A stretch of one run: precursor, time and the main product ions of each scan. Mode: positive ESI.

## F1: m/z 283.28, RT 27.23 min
Ion m/z: 135.1027 149.1586 224.1155 238.0733 239.0609 241.0999 242.0460 247.2187 248.1658 255.1308 256.1110 265.1957 266.1954 268.2868
rel. int.: 91 84 94 96 90 142 106 367 925 121 87 747 999 96

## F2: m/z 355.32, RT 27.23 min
Ion m/z: 295.1228 296.1658 310.1015 311.2226 312.1620 313.2223 314.1254 319.2338 327.1975 331.0727 332.0612 337.2601 338.1508
rel. int.: 97 44 29 27 29 999 603 20 23 229 165 132 69

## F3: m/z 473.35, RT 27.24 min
Ion m/z: 357.1230 387.1635 411.3098 413.3109 415.1191 428.2563 429.2115 429.9492 430.4918 431.2773 437.1862 445.2729 455.1516 456.1550
rel. int.: 140 43 40 883 100 50 111 52 127 999 47 45 270 140

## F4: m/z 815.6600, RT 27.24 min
Ion m/z: 274.1501 414.0823 448.9479 480.9470 514.9043 540.1504 687.3842 735.4071 741.4876 757.4423 771.6195 773.2985 785.4341 797.3635
rel. int.: 226 273 247 296 182 182 203 301 207 999 351 403 459 730

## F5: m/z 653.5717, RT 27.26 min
Ion m/z: 331.2081 432.2541 491.2846 507.2694 522.2872 528.0778 593.4280 595.5444 607.1764 608.3807 609.3135 618.0767 635.3946 636.2302
rel. int.: 182 124 165 210 125 134 124 126 186 117 376 136 999 332

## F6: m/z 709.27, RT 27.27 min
Ion m/z: 357.3694 375.1696 397.2740 474.4729 506.6877 534.3384 581.4293 649.0956 663.1995 664.6688 665.5954 673.4496 680.2638 691.1503
rel. int.: 215 223 368 260 221 215 242 463 999 217 397 493 255 736

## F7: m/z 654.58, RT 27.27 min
Ion m/z: 334.1727 401.3466 402.3160 526.1622 527.2271 574.1531 593.2661 595.3762 608.9651 611.5070 618.1827 619.2798 636.1940 637.0636
rel. int.: 173 210 187 212 139 162 232 134 217 150 312 212 999 635

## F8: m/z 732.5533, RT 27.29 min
Ion m/z: 375.4046 401.1478 403.1881 478.3140 496.2698 547.3710 569.5472 577.5486 652.3608 654.2130 686.2125 688.4346 714.1428 714.7027
rel. int.: 146 184 147 209 260 320 197 170 255 225 217 187 999 429

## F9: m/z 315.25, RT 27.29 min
Ion m/z: 185.0395 240.9880 259.0395 269.1681 270.1304 271.1424 272.2084 273.0425 287.1940 297.1133 298.1051
rel. int.: 210 999 141 24 22 26 22 23 34 109 39

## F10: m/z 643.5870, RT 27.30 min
Ion m/z: 262.9884 379.1541 456.5579 540.1430 561.1693 570.3365 579.3248 581.4641 584.4249 599.4645 600.4271 616.0645 625.2610 626.2005
rel. int.: 176 181 152 140 198 139 139 320 134 364 186 217 999 837

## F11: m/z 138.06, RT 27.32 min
Ion m/z: 56.0269 81.8958 95.9364 97.0642 109.9602 111.0650 119.9177 121.0325
rel. int.: 229 94 728 999 859 563 502 585

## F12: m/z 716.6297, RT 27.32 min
Ion m/z: 364.2387 381.8979 399.2302 446.3285 498.3293 525.2039 571.1269 596.4399 672.2009 672.9420 680.7727 681.3440 698.1348 699.4769
rel. int.: 264 363 293 258 272 273 288 245 332 370 306 400 999 581

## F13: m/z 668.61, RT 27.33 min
Ion m/z: 357.1932 384.2563 481.0500 482.0154 541.4089 606.2251 608.3394 610.3062 624.1983 625.2923 626.2562 632.4957 650.0863 650.8092
rel. int.: 334 343 768 999 240 263 288 465 530 424 292 470 855 791

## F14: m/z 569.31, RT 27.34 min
Ion m/z: 423.3093 439.0335 458.9855 474.4474 500.6625 510.1637 523.2948 524.0145 525.3931 533.1276 541.0326 550.1721 551.2046 552.1545
rel. int.: 166 174 140 133 131 159 270 333 228 123 179 246 999 371

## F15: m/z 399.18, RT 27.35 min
Ion m/z: 142.8783 311.3201 319.2442 326.1801 338.9337 340.0961 341.0912 353.0803 355.1701 362.9330 371.2948 381.1748 382.2876 399.1761
rel. int.: 121 35 92 27 28 34 31 37 66 35 48 240 70 999

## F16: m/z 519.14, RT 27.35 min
Ion m/z: 281.0076 359.0553 458.4477 459.2164 460.1239 473.2829 474.1810 475.2043 483.3230 491.1706 500.3235 501.1790 502.2060 503.1893
rel. int.: 999 178 179 244 220 162 189 544 151 205 584 920 477 474

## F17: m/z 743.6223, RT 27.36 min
Ion m/z: 328.3652 399.3048 421.3092 492.0098 521.7924 664.3320 665.4847 683.4736 686.3912 702.4586 708.0576 708.7385 726.4125 727.0851
rel. int.: 113 110 149 128 158 203 181 140 143 104 160 241 999 506

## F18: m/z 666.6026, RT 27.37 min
Ion m/z: 524.1398 541.3247 565.2450 579.3502 582.1168 602.3829 606.1764 609.2289 623.2913 629.3794 638.2296 639.3715 648.0654 649.3886
rel. int.: 204 238 223 319 199 350 206 253 187 230 197 260 610 999

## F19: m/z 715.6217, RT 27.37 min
Ion m/z: 399.2101 432.3812 539.2380 552.1921 571.2947 572.0409 595.3906 647.1428 653.1100 657.3636 671.2877 680.1357 683.0359 697.4071
rel. int.: 305 298 291 362 408 341 669 326 384 999 974 373 359 663

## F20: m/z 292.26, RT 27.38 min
Ion m/z: 177.9418 218.1625 219.0984 232.1953 234.1087 246.0966 247.1516 248.0971 249.0786 250.1183 256.1720 264.2195 274.0988 275.1164
rel. int.: 62 69 999 80 71 118 109 135 79 85 65 165 810 228

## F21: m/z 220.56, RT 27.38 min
Ion m/z: 150.0320 161.9980 164.0415 165.0333 175.1786 175.9966 177.1002 178.0714 179.0767 192.1323 202.1314 203.0614 204.1264 205.0399
rel. int.: 168 184 187 182 171 218 231 334 257 211 874 999 362 208

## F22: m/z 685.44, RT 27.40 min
Ion m/z: 346.4207 371.4586 424.2918 523.0102 613.5884 639.4111 641.3615 642.3555 649.0710 666.2573 667.1348 667.8748 668.4495 676.3041
rel. int.: 128 123 150 124 131 529 266 182 129 288 999 372 131 144

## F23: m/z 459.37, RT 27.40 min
Ion m/z: 357.1765 399.2095 400.1020 401.1958 403.2711 413.0884 413.9656 415.0852 417.1342 423.2159 427.0814 431.2555 441.2404 442.1454
rel. int.: 94 325 100 166 129 110 113 228 106 151 162 243 999 526

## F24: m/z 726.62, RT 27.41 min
Ion m/z: 350.0495 389.9492 399.2383 430.9756 432.0768 519.1223 525.6082 667.1688 680.9841 682.2633 683.0692 683.6820 684.9476 708.4825
rel. int.: 325 400 397 999 690 519 272 382 360 294 472 546 327 934

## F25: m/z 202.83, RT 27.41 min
Ion m/z: 142.9210 144.9968 147.1818 158.8914 159.9976 160.9361 162.0489 174.0911 175.1146 184.0947 185.0586 186.1083 186.9967 188.0341
rel. int.: 161 141 243 258 702 673 470 445 999 330 859 327 482 625

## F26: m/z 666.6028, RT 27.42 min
Ion m/z: 343.3702 357.2739 383.3151 437.0282 472.9279 480.9632 517.2375 521.1770 525.2993 623.2814 624.5120 640.1678 649.2474 650.0391
rel. int.: 40 304 433 156 46 999 41 57 52 95 42 53 180 58

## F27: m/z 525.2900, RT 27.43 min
Ion m/z: 395.2558 399.1837 437.3319 465.0912 467.1258 480.2957 481.2061 482.0955 489.1156 496.9232 506.3982 507.2180 508.3051 515.5273
rel. int.: 136 216 192 128 127 237 468 459 132 155 192 999 381 129

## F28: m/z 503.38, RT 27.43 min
Ion m/z: 332.3001 416.1203 440.2539 441.0521 443.2638 444.0286 444.9262 457.3599 459.1504 460.3900 474.2014 485.1371 486.2597 487.1696
rel. int.: 144 147 142 150 258 164 305 145 414 231 130 999 552 601

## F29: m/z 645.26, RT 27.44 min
Ion m/z: 273.0873 311.1204 333.0686 343.2269 483.3161 517.1631 573.1840 585.4401 600.2683 601.2398 615.2585 617.3286 626.3474 627.3271
rel. int.: 158 167 184 132 241 191 139 137 150 499 162 324 369 999

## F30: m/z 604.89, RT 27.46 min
Ion m/z: 360.9579 393.0804 417.3128 431.2170 477.1501 485.1997 532.2416 542.3536 545.2933 560.1512 561.2574 568.2866 586.1954 587.2107
rel. int.: 130 133 121 142 133 236 141 118 201 229 222 133 402 999

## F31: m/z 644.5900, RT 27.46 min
Ion m/z: 311.3841 326.2057 357.1657 471.0807 478.1649 516.3990 599.2277 600.3788 601.3349 608.5739 609.3762 612.3581 626.2563 627.3055
rel. int.: 156 166 215 229 169 160 256 340 229 168 387 279 999 819

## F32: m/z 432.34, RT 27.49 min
Ion m/z: 303.2856 325.9847 370.1970 372.1147 386.1574 387.1261 388.1607 389.0606 390.2407 391.1784 396.3180 404.3078 414.1918 415.1248
rel. int.: 54 51 52 55 59 107 160 93 94 344 91 64 999 390

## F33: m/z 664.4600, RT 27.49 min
Ion m/z: 490.1814 495.4031 536.3051 551.2435 552.1929 561.3719 607.2516 608.2445 621.3095 634.6901 645.5022 646.0905 647.1961 648.2749
rel. int.: 36 53 37 160 523 59 523 999 60 65 36 169 87 35

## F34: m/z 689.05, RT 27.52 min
Ion m/z: 306.3732 357.1690 445.4955 544.2679 609.4910 626.1667 644.5375 645.3599 647.4461 652.2028 653.4127 661.3286 670.2615 671.2762
rel. int.: 168 436 158 139 631 178 216 537 144 176 187 163 815 999

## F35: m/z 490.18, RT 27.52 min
Ion m/z: 405.1876 430.2121 431.1812 433.2436 444.2887 445.2539 446.3118 447.2610 449.1261 454.1408 454.9687 471.1360 472.1525 473.0779
rel. int.: 135 263 204 123 158 367 190 281 111 151 103 672 999 480

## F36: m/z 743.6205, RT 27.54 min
Ion m/z: 271.1572 333.2124 375.4325 400.4135 571.1857 618.1436 667.4523 683.5278 685.5331 697.4334 699.3614 725.3066 726.2046 727.7956
rel. int.: 78 108 100 67 121 73 118 79 100 68 225 999 199 98

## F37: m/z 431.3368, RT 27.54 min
Ion m/z: 259.0175 371.1884 373.1507 385.1603 386.1714 387.1677 388.2417 389.2022 396.1830 399.1349 403.2274 404.1181 413.2197 414.1239
rel. int.: 25 76 38 39 34 88 44 65 32 25 42 55 999 121

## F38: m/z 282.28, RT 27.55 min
Ion m/z: 135.1417 149.1943 163.0681 222.0465 223.1687 226.2125 236.1615 238.1622 239.2249 240.1049 247.1759 254.0691 264.1024 265.1829
rel. int.: 94 87 87 125 106 74 93 96 75 92 665 233 573 999

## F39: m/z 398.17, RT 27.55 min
Ion m/z: 325.1895 338.1213 339.1425 352.2717 353.0661 354.0682 355.2561 356.1085 362.3930 370.2251 379.2708 380.1378 381.1695 383.1300
rel. int.: 66 73 126 125 202 242 82 68 68 240 117 999 235 86

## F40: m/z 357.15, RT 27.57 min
Ion m/z: 296.1502 297.1634 311.0632 312.2074 313.0976 314.2704 315.1693 316.2110 328.1748 329.2053 333.1205 338.1823 339.0782 340.0917
rel. int.: 75 163 104 92 132 153 999 126 106 88 208 221 440 162

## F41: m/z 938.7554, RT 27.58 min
Ion m/z: 301.1136 359.3361 417.0871 431.1116 433.2420 454.3236 518.1563 541.2201 548.7419 802.0777 837.5737 894.9930 919.8389 920.5502
rel. int.: 21 25 29 43 34 27 33 23 41 24 24 26 999 83

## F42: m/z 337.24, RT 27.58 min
Ion m/z: 277.1109 279.1310 291.1607 292.1426 293.0880 294.1354 295.1818 295.9926 301.0589 309.0331 310.0704 319.1541 320.1289 321.3122
rel. int.: 123 115 132 120 168 125 99 95 175 167 102 999 358 101

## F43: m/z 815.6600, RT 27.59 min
Ion m/z: 469.0368 493.1878 539.2717 542.5364 687.3656 757.3746 768.7331 771.4814 773.3809 779.1189 796.5716 797.1422 797.8448 799.4760
rel. int.: 262 233 279 273 395 999 264 221 370 226 211 472 392 257

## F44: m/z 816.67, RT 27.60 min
Ion m/z: 385.1155 432.4539 544.8754 696.3169 725.1946 757.4519 758.4854 762.5300 772.0838 774.7348 775.8984 780.6296 797.9844 798.6233
rel. int.: 129 171 128 208 127 297 999 145 299 131 246 135 145 297

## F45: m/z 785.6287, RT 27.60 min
Ion m/z: 349.3184 460.8670 572.5134 578.1182 623.2869 627.1308 649.1540 657.4637 665.7889 683.3918 739.1945 743.1521 749.0604 767.4078
rel. int.: 210 231 363 236 225 246 198 719 506 251 226 360 220 999

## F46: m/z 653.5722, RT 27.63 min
Ion m/z: 349.1125 383.1653 447.2635 491.2089 525.3538 593.3466 594.1941 607.0232 609.0179 609.5429 617.3895 625.5507 635.1651 636.1406
rel. int.: 126 329 224 169 268 139 147 180 128 226 248 216 999 307

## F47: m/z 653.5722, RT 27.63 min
Ion m/z: 333.2290 383.3819 401.3695 526.2331 592.4565 594.9550 609.3393 610.3010 611.1064 618.4248 619.5329 626.3449 636.2856 637.3599
rel. int.: 332 874 370 333 384 427 330 698 351 488 459 336 999 683

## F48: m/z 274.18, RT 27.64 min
Ion m/z: 200.2263 203.0427 214.2062 215.1049 216.0493 228.0567 230.0959 231.1820 232.0971 245.0563 246.2061 256.1300 257.0103 259.1046
rel. int.: 117 102 165 247 152 251 335 151 226 103 346 999 210 114

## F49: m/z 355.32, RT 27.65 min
Ion m/z: 295.1751 296.1257 311.1066 313.1030 314.1447 331.0667 332.0638 337.1722 338.2162
rel. int.: 78 78 36 999 816 259 207 92 44

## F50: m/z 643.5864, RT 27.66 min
Ion m/z: 360.4322 513.1674 516.4208 529.1328 575.6064 582.9645 599.1906 600.1997 607.4064 615.2028 624.8758 625.4113 626.1665 634.3358
rel. int.: 314 209 263 207 491 202 446 395 291 248 488 999 827 195

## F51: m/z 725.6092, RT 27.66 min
Ion m/z: 355.1635 357.3920 430.9065 449.1644 473.2487 565.3502 579.2911 657.4675 681.5399 682.4796 683.3368 689.3755 694.9907 707.3538
rel. int.: 112 128 999 131 112 227 116 100 145 157 126 325 121 568

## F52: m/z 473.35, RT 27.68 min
Ion m/z: 413.2553 414.2225 415.0110 428.0887 428.6570 429.2695 430.1950 431.1980 431.9902 437.1079 442.3005 454.4229 455.1826 456.1689
rel. int.: 919 45 45 36 45 39 78 999 58 87 42 36 419 165

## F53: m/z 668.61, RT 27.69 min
Ion m/z: 468.3897 507.3265 544.2874 607.6977 609.3078 612.0062 622.3485 623.2022 624.0479 625.3338 627.1794 640.0895 650.3033 651.3513
rel. int.: 239 257 192 204 198 177 265 224 246 959 249 211 999 661

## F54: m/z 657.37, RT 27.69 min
Ion m/z: 372.3156 420.9770 498.3383 520.3486 549.6641 589.3080 595.3785 613.2921 614.3159 622.6833 628.1677 638.3280 639.3205 640.2385
rel. int.: 143 133 140 168 208 152 202 315 154 150 166 243 999 224

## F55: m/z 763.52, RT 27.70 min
Ion m/z: 403.1639 443.3346 469.4463 481.3900 509.1650 559.3254 602.1651 633.4963 683.6453 718.9666 719.6456 744.8906 745.5070 746.2943
rel. int.: 356 590 346 337 280 418 437 270 387 999 273 381 959 368

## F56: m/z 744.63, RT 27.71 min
Ion m/z: 415.2036 421.2675 443.4505 511.2946 630.2325 686.7343 687.3122 700.5177 702.7150 709.0372 726.2206 726.7759 727.4337 728.5865
rel. int.: 201 246 345 310 345 181 178 354 182 228 999 936 436 183

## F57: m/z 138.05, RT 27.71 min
Ion m/z: 68.8801 81.0826 81.9045 95.8817 108.1296 109.8554 110.9386 119.9148 120.9602
rel. int.: 24 94 49 999 21 506 453 275 214

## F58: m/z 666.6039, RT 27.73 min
Ion m/z: 371.3520 504.2982 506.0403 539.0699 554.1752 602.1258 603.4343 607.2598 609.3746 610.2123 623.3059 646.7977 648.1835 649.3221
rel. int.: 186 168 177 186 313 438 198 191 193 335 210 171 999 422

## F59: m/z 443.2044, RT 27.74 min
Ion m/z: 142.8393 323.1639 324.2982 355.2627 363.2704 364.2263 381.2006 397.1537 399.1940 401.1482 424.1687 425.1822 426.2956 443.2086
rel. int.: 221 134 57 52 443 78 51 83 131 74 160 343 125 999

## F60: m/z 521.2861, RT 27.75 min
Ion m/z: 341.2169 421.0665 441.1424 461.3974 462.3800 477.2523 502.1206 503.1726 504.1942
rel. int.: 205 999 23 25 24 39 31 134 48

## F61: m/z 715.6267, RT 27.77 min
Ion m/z: 347.1556 385.2509 389.1668 393.2267 539.5631 569.3357 595.2939 657.4373 671.2042 672.3251 679.1818 687.5269 697.2152 698.2060
rel. int.: 235 290 224 232 230 425 385 363 548 323 329 228 999 290

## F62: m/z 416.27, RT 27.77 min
Ion m/z: 336.1320 345.1298 356.1530 357.0973 358.2561 372.2802 373.3188 374.1424 375.1355 380.1323 388.1688 389.2352 398.1840 399.2368
rel. int.: 122 108 191 109 157 396 328 98 101 113 213 126 999 590

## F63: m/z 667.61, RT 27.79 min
Ion m/z: 359.1811 377.1987 481.0520 521.2067 539.1820 610.6994 621.2758 623.1978 623.7386 624.3011 626.3538 630.9991 649.4044 650.2699
rel. int.: 180 249 245 256 473 311 360 241 194 447 217 218 999 762

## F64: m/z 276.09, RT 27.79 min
Ion m/z: 204.1998 216.1790 217.1208 230.2153 231.1294 232.2239 234.1534 244.1255 245.0989 247.1514 248.0845 257.1527 258.0865 259.1679
rel. int.: 90 212 166 256 117 185 172 91 96 117 179 303 999 113

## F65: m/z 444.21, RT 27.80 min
Ion m/z: 142.8892 323.2297 324.3023 363.2445 364.3369 398.1638 400.2661 401.1806 408.1001 408.9762 416.1675 425.2334 426.1556 427.1516
rel. int.: 652 314 155 620 289 232 195 141 177 118 178 264 999 285

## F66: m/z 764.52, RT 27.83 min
Ion m/z: 341.2141 469.5532 470.3741 507.4696 508.3947 518.0249 622.6747 662.5940 704.8124 706.8215 720.1887 720.7302 745.6290 746.4854
rel. int.: 221 177 194 215 183 206 260 442 182 303 281 398 336 999

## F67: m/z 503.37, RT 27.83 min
Ion m/z: 193.0569 393.1581 443.1585 444.2174 445.2483 457.2234 459.3245 460.1345 461.1475 475.2592 485.1133 486.1321 487.1966 503.3762
rel. int.: 179 174 221 173 171 215 222 217 210 242 999 461 712 513

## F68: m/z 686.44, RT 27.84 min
Ion m/z: 280.2816 502.1387 505.2857 546.5103 561.3711 563.8856 639.8046 640.4186 642.2173 656.1895 658.4640 667.4763 668.2997 669.1194
rel. int.: 461 600 415 622 794 425 792 487 442 527 384 580 999 769

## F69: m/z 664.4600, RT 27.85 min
Ion m/z: 495.1881 496.2824 519.3973 551.2552 552.2322 606.7104 607.3159 608.2448 621.3392 646.3273
rel. int.: 34 39 20 246 367 24 469 999 23 36

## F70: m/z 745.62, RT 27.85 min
Ion m/z: 443.4418 545.4301 617.4838 677.3712 684.9943 698.7532 700.6251 701.2595 706.9056 709.3614 717.5889 726.9119 727.5468 728.1149
rel. int.: 299 199 567 206 356 533 443 325 199 752 360 495 999 850

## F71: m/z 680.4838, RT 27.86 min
Ion m/z: 398.2475 458.5456 503.2232 506.5409 521.4904 594.3435 619.7285 621.5632 635.4106 636.5688 637.3701 645.3181 662.4410 663.2733
rel. int.: 199 165 192 177 126 127 205 278 144 406 209 476 999 242

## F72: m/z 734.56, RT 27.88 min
Ion m/z: 280.1271 443.0900 444.1375 466.1131 607.3461 654.5521 687.9930 690.3686 697.9987 698.5335 702.7735 706.2470 716.2585 717.7296
rel. int.: 207 193 213 227 204 999 200 343 177 198 234 173 634 286

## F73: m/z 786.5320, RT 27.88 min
Ion m/z: 339.3229 354.0648 482.9703 490.8334 495.4362 608.4496 659.4486 663.3746 664.4086 664.9517 667.2945 729.6851 749.4363 769.0143
rel. int.: 284 213 147 130 159 179 177 252 999 144 256 369 175 859

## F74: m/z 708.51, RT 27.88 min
Ion m/z: 607.1816 662.3159 663.2395 663.7820 664.7035 690.3228
rel. int.: 104 27 999 63 27 115

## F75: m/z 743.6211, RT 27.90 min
Ion m/z: 327.1796 377.1240 413.1976 429.3781 489.1973 531.1339 587.3980 615.3198 681.2953 697.0153 699.3973 709.4792 711.3027 725.3958
rel. int.: 156 174 144 142 145 287 182 127 261 133 138 171 154 999

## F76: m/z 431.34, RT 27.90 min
Ion m/z: 343.2618 371.1818 375.1514 385.2419 386.2778 387.1747 388.2344 389.0969 399.0846 403.1423 404.1517 413.2183 413.8174 414.3372
rel. int.: 54 50 40 49 86 95 50 41 42 60 44 999 71 132

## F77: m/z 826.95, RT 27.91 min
Ion m/z: 336.3106 436.1451 483.3351 487.2907 493.4128 499.3485 525.5590 698.4991 699.1990 703.4824 745.8201 797.8871 808.4678 809.3898
rel. int.: 224 240 373 228 261 236 298 246 513 249 235 329 999 446

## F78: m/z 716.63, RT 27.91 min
Ion m/z: 438.4380 521.8756 570.3005 588.4766 617.2692 654.3368 658.0975 672.3210 673.1608 676.3172 680.3695 698.2136 699.2216 701.2340
rel. int.: 156 183 216 178 172 228 212 251 212 179 230 999 468 175

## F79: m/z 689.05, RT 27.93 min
Ion m/z: 407.1510 426.4741 497.8055 533.4346 550.5998 561.1060 629.3605 642.7167 645.3768 656.3749 669.8492 670.3912 671.2682 672.2075
rel. int.: 186 165 214 155 157 190 179 368 397 183 208 999 822 209

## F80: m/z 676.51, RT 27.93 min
Ion m/z: 345.1858 475.3737 487.1951 500.3738 505.1428 549.5505 582.7332 596.1754 621.2615 632.3433 633.2440 658.3510 659.3327 666.7502
rel. int.: 32 29 29 999 31 38 26 49 32 68 56 242 118 33

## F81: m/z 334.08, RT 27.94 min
Ion m/z: 188.1073 260.1870 274.1053 275.2696 288.0546 289.2320 290.1084 292.2504 298.1284 302.1059 306.1976 315.1848 316.1141 317.1417
rel. int.: 87 96 134 77 243 114 244 95 113 164 223 207 999 231

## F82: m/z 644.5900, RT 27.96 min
Ion m/z: 373.2241 386.1037 427.2055 465.3265 470.1591 482.2161 498.3608 519.3684 557.3762 572.2076 601.4475 608.1548 626.1332 627.1333
rel. int.: 166 226 193 190 158 207 194 223 193 160 433 158 993 999

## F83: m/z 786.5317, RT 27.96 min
Ion m/z: 395.2074 431.3953 432.1366 471.5714 512.9086 607.4441 662.8389 663.3911 726.2692 741.5785 742.4874 758.4867 767.6583 768.2858
rel. int.: 37 35 43 37 53 137 55 999 41 34 40 80 59 178

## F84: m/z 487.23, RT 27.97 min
Ion m/z: 367.2732 368.1816 407.2731 425.2726 427.3076 428.2580 441.2406 443.0736 444.2481 459.2900 468.2586 469.1793 470.2632 487.2357
rel. int.: 560 69 142 41 42 48 48 98 42 41 106 218 81 999

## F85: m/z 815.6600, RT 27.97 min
Ion m/z: 375.1656 401.3992 563.3546 616.4849 687.1909 725.4902 757.1627 757.6672 773.2001 774.9315 779.4045 795.9621 796.8998 797.7996
rel. int.: 454 305 211 214 351 227 324 999 646 297 293 197 537 197

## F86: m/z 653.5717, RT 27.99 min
Ion m/z: 291.2335 333.0800 383.3474 389.1711 401.3120 525.2713 568.2467 579.3640 593.3453 595.3254 608.3456 609.3134 635.2150 636.1644
rel. int.: 91 176 223 236 134 239 94 139 232 95 117 163 999 313

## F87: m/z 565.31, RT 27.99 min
Ion m/z: 385.2945 464.3269 464.9972 505.2863 506.2549 507.2749 520.1892 521.2919 528.1902 529.0610 546.2634 547.3091 548.2495
rel. int.: 998 64 999 31 28 23 24 38 31 50 45 137 48

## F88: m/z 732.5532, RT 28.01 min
Ion m/z: 357.2874 397.1650 496.4772 532.3895 573.6801 608.1140 617.1376 621.3190 624.0709 688.3451 696.1335 713.5316 714.2308 714.8810
rel. int.: 236 270 174 199 237 230 205 205 296 574 232 289 999 343

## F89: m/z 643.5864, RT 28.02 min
Ion m/z: 439.1982 451.3276 499.3842 514.3546 515.3002 562.0519 563.4336 581.2109 599.2039 600.2908 607.2050 608.2532 625.2622 626.3680
rel. int.: 128 117 150 134 234 134 188 236 488 148 277 205 999 384

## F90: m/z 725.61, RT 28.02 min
Ion m/z: 371.1995 395.3910 406.3297 430.4976 431.1324 445.0226 449.0756 473.3457 485.9901 517.0481 637.7541 665.5047 679.6478 707.3229
rel. int.: 172 100 117 93 999 116 291 138 85 93 101 85 117 400

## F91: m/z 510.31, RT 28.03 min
Ion m/z: 364.0511 385.3216 450.0459 464.1325 465.0564 466.2392 467.1865 468.3428 474.2651 482.2621 483.1774 491.3448 492.2445 493.2928
rel. int.: 25 315 28 52 999 53 44 28 54 66 27 30 178 146

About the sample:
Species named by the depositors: Coral reef sea water
Acquired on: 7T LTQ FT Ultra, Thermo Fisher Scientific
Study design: Dissolved organic matter in reef seawater was profiled to test how sponge metabolism changes its composition. Seawater entering (inhalant) and exiting (exhalent) two Caribbean sponge species was compared with off reef seawater.
Treatment: off reef seawater
Method: reverse phase LC, positive ESI, FT-ICR
Material: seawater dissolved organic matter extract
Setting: near-shore hard bottom reef
Dataset: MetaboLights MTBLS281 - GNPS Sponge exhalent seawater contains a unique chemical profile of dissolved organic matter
